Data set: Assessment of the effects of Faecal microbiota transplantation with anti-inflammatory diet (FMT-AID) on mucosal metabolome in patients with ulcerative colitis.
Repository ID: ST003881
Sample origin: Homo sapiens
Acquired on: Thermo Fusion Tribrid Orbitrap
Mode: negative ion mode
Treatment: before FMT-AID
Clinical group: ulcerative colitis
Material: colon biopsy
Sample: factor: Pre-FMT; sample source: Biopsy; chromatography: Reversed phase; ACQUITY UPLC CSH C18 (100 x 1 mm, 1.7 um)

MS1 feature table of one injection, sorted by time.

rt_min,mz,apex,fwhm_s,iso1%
11.36,136.8915,8.0e3,14,-
11.38,335.2636,2.7e4,96,-
11.38,298.2471,1.8e4,12,-
11.38,363.2123,1.7e4,7,-
11.38,433.2725,1.5e4,98,-
11.38,379.2688,1.5e4,93,-
11.38,447.3480,1.2e4,46,-
11.38,701.5132,1.2e4,39,-
11.38,608.2519,1.0e4,7,-
11.38,437.3040,8.9e3,12,-
11.38,72.9929,8.2e3,39,-
11.41,449.2676,7.3e4,112,28
11.41,322.0943,6.8e4,9,-
11.41,616.3623,4.9e4,9,-
11.41,788.5456,4.4e4,109,-
11.41,339.2328,2.2e4,7,-
11.41,518.1981,1.7e4,12,-
11.41,773.5343,1.4e4,73,-
11.41,479.1950,1.3e4,12,-
11.41,178.9773,1.2e4,25,-
11.41,810.5299,9.0e3,53,-
11.41,240.0807,8.7e3,11,-
11.44,344.2808,6.1e4,7,-
11.44,524.3359,4.6e4,9,-
11.44,434.3045,4.2e4,9,-
11.44,423.2519,3.8e4,110,-
11.44,740.5243,3.3e4,55,43
11.44,749.5828,1.5e4,30,-
11.44,786.5299,1.5e4,103,-
11.44,800.5454,1.3e4,36,-
11.44,810.5664,1.1e4,28,-
11.44,337.3114,1.1e4,21,-
11.44,736.5294,9.2e3,9,-
11.44,159.0298,7.7e3,21,-
11.47,554.3465,9.0e4,9,27
11.47,375.2307,7.0e4,109,-
11.47,478.3303,5.0e4,18,27
11.47,750.5462,3.5e4,71,61
11.47,90.9940,3.2e4,28,-
11.47,436.3011,2.0e4,11,-
11.47,596.2950,1.3e4,18,-
11.47,812.5821,1.1e4,18,-
11.47,311.1093,1.0e4,36,-
11.47,775.5975,9.4e3,11,-
11.47,591.4636,9.2e3,11,-
11.47,170.0459,8.7e3,18,-
11.47,491.3596,8.0e3,14,-
11.50,509.2885,7.9e4,119,28
11.50,766.5400,7.9e4,100,48
11.50,483.2730,6.9e4,123,-
11.50,504.2711,5.1e4,9,-
11.50,91.0047,4.7e4,20,-
11.50,742.5403,4.2e4,103,52
11.50,776.5452,3.7e4,41,46
11.50,698.5137,3.1e4,32,51
11.50,327.2906,2.6e4,11,-
11.50,321.2437,2.2e4,25,-
11.50,325.1971,1.7e4,11,-
11.50,368.2809,1.7e4,7,-
11.50,790.5975,1.6e4,98,-
11.50,414.1354,1.5e4,7,-
11.50,792.5559,1.2e4,53,-
11.50,596.3937,1.2e4,11,-
11.50,169.0869,9.8e3,66,-
11.50,672.4981,9.2e3,14,-
11.53,516.3462,3.6e4,16,31
11.53,409.2725,3.1e4,9,-
11.53,468.3097,3.0e4,9,-
11.53,400.3435,2.7e4,11,-
11.53,772.5290,1.3e4,89,-
11.53,138.0195,9.5e3,52,-
11.53,424.2555,7.9e3,12,-
11.53,307.1589,7.3e3,21,-
11.56,508.3410,6.6e4,20,33
11.56,439.2833,3.0e4,9,-
11.56,162.9823,1.3e4,256,-
11.59,526.3517,7.0e4,11,26
11.59,408.2159,2.7e4,64,-
11.59,789.5489,2.0e4,100,-
11.59,277.2174,1.8e4,9,-
11.59,557.2888,1.7e4,112,-
11.59,342.1829,1.1e4,112,-
11.59,125.0355,9.5e3,9,-
11.62,829.5806,5.9e4,39,-
11.62,91.0050,4.0e4,23,-
11.62,831.5968,3.0e4,37,31
11.62,852.5770,3.0e4,28,50
11.62,339.1736,1.2e4,69,-
11.62,559.3045,1.2e4,59,-
11.62,283.1376,1.0e4,18,-
11.62,268.9831,8.5e3,9,-
11.65,443.2477,5.7e4,11,-
11.65,568.4950,4.4e4,28,35
11.65,91.0129,3.3e4,27,-
11.65,129.9362,3.2e4,14,-
11.65,391.2889,2.6e4,64,-
11.65,489.2531,2.4e4,12,-
11.65,855.5962,2.3e4,46,50
11.65,724.5193,2.0e4,34,-
11.65,187.9418,1.6e4,224,-
11.65,381.2320,1.2e4,101,-
11.65,872.5646,1.2e4,23,-
11.65,325.1484,1.1e4,50,-
11.65,598.5058,9.1e3,16,-
11.68,429.2860,5.3e4,14,28
11.68,173.9261,4.5e4,12,-
11.68,370.2964,4.4e4,9,-
11.68,750.5296,3.4e4,23,43
11.68,410.2701,3.4e4,28,29
11.68,610.5418,1.9e4,14,-
11.68,392.2081,1.6e4,50,-
11.68,155.0016,1.6e4,144,-
11.68,84.9905,1.3e4,119,-
11.68,885.5508,1.2e4,109,-
11.68,467.3141,1.0e4,7,-
11.68,138.0559,9.0e3,48,-
11.68,544.2682,8.3e3,16,-
11.71,571.2891,6.7e4,52,-
11.71,568.3624,6.0e4,12,35
11.71,265.1568,2.7e4,34,-
11.71,409.2362,2.3e4,126,-
11.71,249.1532,2.1e4,125,-
11.71,197.0092,1.5e4,62,-
11.71,232.9319,1.3e4,69,-
11.71,359.2958,1.1e4,14,-
11.71,199.0976,1.1e4,34,-
11.71,838.5980,9.8e3,14,-
11.71,311.2292,9.6e3,18,-
11.71,412.9667,9.5e3,34,-
11.71,452.2869,8.2e3,28,-
11.71,140.0352,7.4e3,36,-
11.74,597.3050,6.4e4,43,35
11.74,854.5929,4.0e4,48,-
11.74,91.0129,3.3e4,30,-
11.74,621.3063,2.3e4,41,-
11.74,530.3255,2.1e4,23,-
11.74,312.9729,2.1e4,48,-
11.74,530.2867,1.9e4,14,-
11.74,311.1795,1.4e4,21,-
11.74,496.2681,1.4e4,116,-
11.74,68.9955,1.2e4,84,-
11.74,269.1314,1.0e4,23,-
11.77,341.1794,5.4e4,134,-
11.77,437.2676,4.3e4,123,24
11.77,102.9333,3.6e4,41,-
11.77,337.2057,2.5e4,119,-
11.77,455.2479,1.5e4,114,-
11.77,291.1642,1.4e4,87,-
11.77,353.3062,1.2e4,11,-
11.77,183.0298,9.4e3,27,-
11.77,878.5923,9.0e3,21,-
11.80,412.1925,4.1e4,12,-
11.80,595.2892,2.6e4,130,-
11.80,339.1639,2.2e4,130,-
11.80,572.2921,1.9e4,43,-
11.80,492.3099,1.7e4,14,-
11.80,174.9605,1.5e4,27,-
11.80,353.1426,1.4e4,9,-
11.80,469.2269,1.0e4,36,-
11.80,254.6230,9.8e3,16,-
11.80,433.2363,9.3e3,57,-
11.80,441.2531,8.4e3,14,-
11.83,112.9988,1.5e4,48,-
11.83,719.2735,1.4e4,11,-
11.83,174.9814,1.3e4,37,-
11.83,548.2979,9.5e3,11,-
11.83,150.9343,9.4e3,16,-
11.86,429.1952,8.4e4,16,24
11.86,600.3240,4.8e4,69,-
11.86,90.9941,3.4e4,25,-
11.86,552.3674,2.4e4,18,-
11.86,450.2992,2.1e4,16,-
11.86,148.9389,2.1e4,43,-
11.86,455.1425,1.8e4,25,-
11.86,130.9410,1.8e4,37,-
11.86,441.1267,1.7e4,27,-
11.86,134.9217,1.6e4,50,-
11.86,100.9449,1.5e4,23,-
11.86,174.9307,1.4e4,32,-
11.86,303.1354,1.3e4,20,-
11.86,308.9073,1.1e4,30,-
11.86,469.1580,9.5e3,11,-
11.86,253.2174,9.5e3,7,-
11.86,114.0559,9.3e3,14,-
11.86,159.9792,8.8e3,9,-
11.86,281.1431,8.7e3,16,-
11.89,322.8869,6.2e4,28,-
11.89,379.1562,5.3e4,36,28
11.89,132.9483,2.6e4,37,-
11.89,324.8825,2.3e4,25,-
11.89,100.9223,1.8e4,32,-
11.89,393.2408,1.8e4,21,-
11.89,115.9067,1.7e4,32,-
11.89,434.8721,1.7e4,28,-
11.89,130.9281,1.6e4,48,-
11.89,510.2533,1.6e4,46,-
11.89,174.9524,1.3e4,16,-
11.89,288.9367,1.3e4,43,-
11.89,196.9219,1.2e4,39,-
11.89,189.0028,1.1e4,14,-
